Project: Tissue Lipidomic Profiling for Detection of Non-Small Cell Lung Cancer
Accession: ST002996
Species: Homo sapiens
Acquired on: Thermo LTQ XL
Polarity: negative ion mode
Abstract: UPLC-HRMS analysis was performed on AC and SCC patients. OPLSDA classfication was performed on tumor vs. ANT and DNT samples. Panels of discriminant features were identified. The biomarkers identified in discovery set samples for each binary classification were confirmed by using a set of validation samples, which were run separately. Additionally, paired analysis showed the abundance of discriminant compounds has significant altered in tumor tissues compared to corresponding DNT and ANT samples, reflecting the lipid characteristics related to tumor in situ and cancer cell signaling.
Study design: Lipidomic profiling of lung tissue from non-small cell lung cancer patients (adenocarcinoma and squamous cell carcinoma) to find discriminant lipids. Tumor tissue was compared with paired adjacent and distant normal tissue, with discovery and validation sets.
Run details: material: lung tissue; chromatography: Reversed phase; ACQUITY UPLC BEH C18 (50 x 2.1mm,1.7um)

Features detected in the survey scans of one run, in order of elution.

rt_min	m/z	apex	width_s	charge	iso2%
13.38	794.5715	3.1e5	18	1	-
13.38	812.5441	3.1e5	33	-	-
13.38	890.6404	2.8e5	9	-	-
13.38	694.6180	2.4e5	11	-	-
13.38	919.6281	2.2e5	6	-	-
13.38	918.6241	2.2e5	9	-	-
13.38	702.5159	1.6e5	18	-	-
13.38	803.5816	1.4e5	23	-	-
13.38	670.6000	1.3e5	10	-	-
13.38	121.0030	1.3e5	22	-	-
13.38	728.5281	1.1e5	11	-	-
13.38	941.6398	1.1e5	7	-	-
13.38	763.4465	7.9e4	16	-	-
13.40	772.5126	1.3e6	17	-	-
13.40	925.6633	7.7e5	38	1	-
13.40	747.5206	6.9e5	29	1	-
13.40	722.5137	4.8e5	31	1	-
13.40	657.5617	3.8e5	11	-	-
13.40	838.5609	3.2e5	41	-	-
13.40	912.6711	2.8e5	10	-	-
13.40	891.6452	2.6e5	7	-	-
13.40	770.5716	2.5e5	20	-	-
13.40	811.5328	2.1e5	36	-	-
13.40	862.5544	2.1e5	24	-	-
13.40	790.5960	1.6e5	28	-	-
13.40	775.9522	1.3e5	16	2	-
13.40	636.5579	1.0e5	25	-	-
13.40	423.3273	1.0e5	12	-	-
13.40	248.0575	9.6e4	7	-	-
13.40	341.1252	8.9e4	11	-	-
13.42	784.6092	3.7e5	9	1	-
13.42	618.5820	2.6e5	11	-	-
13.42	710.6038	2.3e5	15	-	-
13.42	1173.7782	1.1e5	23	-	-
13.42	909.6457	1.1e5	33	-	-
13.42	794.6128	1.0e5	7	-	-
13.42	650.4983	9.3e4	10	-	-
13.42	962.6729	8.7e4	5	-	-
13.42	759.5207	7.4e4	10	-	-
13.44	847.6475	6.1e5	15	1	-
